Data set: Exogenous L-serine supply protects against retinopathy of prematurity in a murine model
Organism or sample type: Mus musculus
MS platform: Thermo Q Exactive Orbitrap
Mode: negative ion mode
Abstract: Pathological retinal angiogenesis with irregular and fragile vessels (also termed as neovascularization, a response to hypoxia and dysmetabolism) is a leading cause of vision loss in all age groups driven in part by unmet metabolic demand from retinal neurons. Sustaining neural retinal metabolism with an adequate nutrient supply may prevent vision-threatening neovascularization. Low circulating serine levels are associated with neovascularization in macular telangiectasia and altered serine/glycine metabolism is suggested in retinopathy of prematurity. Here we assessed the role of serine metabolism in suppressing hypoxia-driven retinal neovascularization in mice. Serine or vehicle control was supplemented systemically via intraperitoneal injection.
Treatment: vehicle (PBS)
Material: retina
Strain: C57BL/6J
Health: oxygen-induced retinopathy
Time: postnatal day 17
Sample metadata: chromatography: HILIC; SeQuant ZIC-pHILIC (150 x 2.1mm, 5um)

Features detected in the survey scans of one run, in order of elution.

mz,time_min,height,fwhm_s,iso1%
356.9887,12.81,2.2e5,5,6
373.0547,12.81,1.7e5,7,10
275.0873,12.83,1.4e6,10,9
174.9360,12.83,1.1e6,16,-
96.9757,12.83,2.3e5,6,-
254.9025,12.83,1.3e5,14,-
445.0518,12.86,5.7e5,9,12
214.0472,12.89,1.6e6,10,4
96.9586,12.91,2.7e7,12,0
97.9581,12.91,1.6e5,11,-
79.9561,12.91,1.5e5,14,-
194.9261,12.93,6.7e6,12,0
106.0396,12.93,8.9e5,25,4
216.9080,12.95,1.9e5,11,-
96.9758,12.97,2.5e5,7,-
96.9412,12.97,1.2e5,8,-
107.0349,13.02,3.2e5,23,-
194.9352,13.02,1.2e5,5,-
88.9867,13.06,6.0e5,11,2
241.0107,13.06,1.9e5,8,7
140.0103,13.09,5.2e6,14,2
78.9577,13.09,2.7e6,17,-
259.0213,13.09,4.3e5,8,7
281.0299,13.09,2.0e5,9,5
237.9875,13.09,1.4e5,14,-
165.0390,13.09,1.2e5,38,-
386.0323,13.11,4.2e5,9,10
131.0812,13.13,7.7e5,10,4
174.0870,13.13,4.8e5,10,5
247.0560,13.13,1.1e5,9,10
353.0034,13.13,1.1e5,7,-
173.0078,13.16,7.7e5,9,5
129.0179,13.16,4.6e5,10,4
85.0282,13.16,2.3e5,10,4
133.0128,13.18,8.8e5,37,-
336.0149,13.21,4.5e5,12,6
102.0547,13.23,2.3e6,11,3
124.0060,13.23,1.8e6,21,1
165.9624,13.25,1.9e5,9,3
230.4072,13.25,1.9e5,9,-
262.0558,13.29,1.2e5,9,9
261.0718,13.31,2.0e5,9,8
425.0797,13.36,5.7e5,9,10
604.0692,13.40,1.3e5,8,17
579.0262,13.42,2.9e5,7,15
114.9349,13.42,2.5e5,98,-
194.9045,13.47,3.0e5,27,-
174.9456,13.47,2.9e5,15,-
172.9565,13.49,1.4e5,22,-
205.0340,13.51,2.0e5,10,7
175.0234,13.53,6.9e5,7,5
157.0128,13.53,2.0e5,7,6
182.0574,13.65,7.5e5,21,-
244.0580,13.65,4.7e5,21,6
611.1436,13.67,3.0e6,10,21
305.0676,13.67,8.1e5,8,21
191.0183,13.74,8.5e6,37,6
111.0074,13.74,8.4e5,37,4
173.0078,13.74,1.3e5,22,8
179.0547,13.76,3.0e6,10,5
161.0441,13.76,1.9e5,10,6
367.1041,13.76,1.8e5,8,13
277.0318,13.76,1.3e5,8,6
124.0059,13.78,5.2e5,34,-
174.9456,13.78,2.6e5,93,-
96.9588,13.78,2.1e5,21,-
154.0608,13.78,1.5e5,18,6
225.0980,13.80,1.2e6,9,8
221.0588,13.85,2.2e5,10,6
129.0179,14.35,1.4e5,10,5
106.0397,14.40,8.6e5,33,4
107.0349,14.40,3.4e5,31,-
99.9245,14.49,1.3e5,46,-
114.9328,14.49,1.3e5,49,-
195.9044,14.51,3.6e5,88,-
117.9272,14.51,3.2e5,83,-
116.9271,14.58,3.0e6,97,-
194.9045,14.58,2.4e6,89,-
272.8821,14.58,1.6e5,85,-
230.5285,14.83,3.3e5,8,-
462.0658,14.83,1.9e5,8,13
535.0835,14.83,1.8e5,10,13
112.9358,14.97,1.6e6,10,-
112.0503,15.13,2.7e5,228,-
154.9459,15.46,7.1e5,42,-
232.9234,15.46,1.5e5,37,-
172.9565,15.48,1.4e6,42,-
196.9929,15.48,1.3e5,42,-
173.9561,15.48,1.1e5,40,-
663.1124,15.59,1.1e5,10,22
320.0612,15.62,1.1e7,11,12
302.0507,15.62,5.8e6,11,11
240.0502,15.62,1.8e6,10,9
110.0234,15.62,9.3e5,10,4
419.9864,15.62,5.3e5,10,12
216.0501,15.62,3.1e5,10,8
159.5261,15.62,2.2e5,9,10
284.0402,15.62,2.1e5,10,11
111.0074,15.62,1.9e5,17,5
128.0339,15.62,1.8e5,10,4
641.1305,15.62,1.7e5,9,21
196.0602,15.62,1.4e5,10,12
172.0601,15.62,1.2e5,10,6
342.0430,15.69,2.9e5,14,-
124.0060,16.01,1.5e5,51,-
154.9460,16.31,1.1e6,48,-
114.9349,16.31,2.1e5,461,2
173.9561,16.31,1.7e5,47,-
166.9824,16.38,2.2e5,50,2
172.9565,16.41,2.0e6,48,0
232.9235,16.41,2.9e5,44,-
196.9930,16.41,1.9e5,48,-
106.0397,16.45,5.1e5,72,-
107.0350,16.45,1.6e5,72,3
191.0184,16.62,1.1e6,37,-
238.8905,16.66,1.5e7,15,0
316.8679,16.66,9.3e5,12,-
260.8726,16.66,6.3e5,23,-
118.9409,16.66,2.1e5,16,-
158.9240,16.68,6.2e5,15,-
298.8574,16.68,2.7e5,12,-
394.8453,16.68,2.5e5,13,8
478.7897,16.68,1.6e5,11,-
376.8347,16.68,1.6e5,13,10
78.9578,16.71,2.7e5,33,-
311.1676,16.73,6.0e5,41,16
325.1832,16.73,5.0e5,43,-
339.1988,16.73,3.6e5,43,-
297.1519,16.73,2.2e5,43,17
96.9588,16.77,6.4e5,22,-
174.9456,16.84,4.9e5,20,-
234.9126,16.86,2.1e5,20,-
252.9231,16.86,2.0e5,20,-
124.0060,17.78,1.7e5,7,-
154.9459,18.15,1.4e6,275,-
174.9534,18.15,1.6e5,273,-
124.0060,18.19,1.2e5,42,-
196.9929,18.34,3.6e5,229,-
166.9823,18.40,3.8e5,264,-
95.9788,18.45,1.7e5,321,-
173.9561,18.53,2.6e5,271,-
172.9565,18.55,2.8e6,276,-
195.9044,19.53,2.5e5,110,-
117.9273,19.55,2.0e5,99,-
116.9271,19.62,2.0e6,118,-
194.9045,19.62,1.7e6,119,-
272.8821,19.62,1.5e5,113,-
194.9384,19.92,1.3e5,268,-
155.9455,20.01,1.2e5,268,-
232.9235,20.29,4.2e5,264,-
292.8904,20.31,1.3e5,146,-
90.9701,20.45,1.3e5,371,-
228.9306,21.42,1.2e5,48,-
162.9587,21.44,1.6e5,51,-
106.0397,21.70,3.8e5,60,-
95.9843,21.72,2.3e5,6,-
160.9479,21.84,6.5e5,21,-
236.8599,21.86,4.1e5,15,2
198.9039,21.86,2.8e5,13,-
154.9140,21.86,1.4e5,15,-
118.9562,21.86,1.4e5,19,-
116.9581,21.88,2.1e6,56,-
72.9684,21.88,2.9e5,52,-
220.8859,21.93,1.9e6,35,-
95.9843,21.93,5.2e5,49,-
276.8525,21.93,2.6e5,14,-
194.9065,21.93,1.4e5,12,-
342.8242,21.96,2.6e5,31,-
162.9585,22.09,9.7e6,16,1
188.9380,22.09,3.7e6,16,2
122.9661,22.09,3.4e6,18,1
100.9842,22.09,2.1e6,24,1
268.9232,22.09,1.3e6,13,3
184.9666,22.09,8.0e5,17,3
206.9485,22.09,4.5e5,14,3
80.0105,22.09,2.7e5,14,-
96.9870,22.09,2.7e5,17,-
200.9405,22.09,2.0e5,21,-
288.8945,22.09,1.9e5,18,-
272.9206,22.09,1.5e5,14,-
355.8715,22.09,1.3e5,9,-
228.9306,22.12,6.1e6,13,2
204.9118,22.12,4.9e6,24,2
244.9046,22.12,4.1e6,18,2
310.8764,22.12,2.4e6,16,4
350.8688,22.12,1.6e6,14,4
294.9024,22.12,1.6e6,13,3
334.8950,22.12,1.5e6,11,3
140.9767,22.12,1.3e6,16,1
416.8406,22.12,9.8e5,13,4
400.8665,22.12,7.4e5,10,5
166.9560,22.12,7.0e5,22,-
284.8971,22.12,3.9e5,16,-
456.8332,22.12,3.6e5,11,5
144.9740,22.12,3.1e5,25,-
472.8070,22.12,2.5e5,13,6
440.8591,22.12,1.9e5,10,5
522.8050,22.12,1.8e5,11,8
202.9513,22.12,1.6e5,13,-
538.7789,22.12,1.4e5,13,-
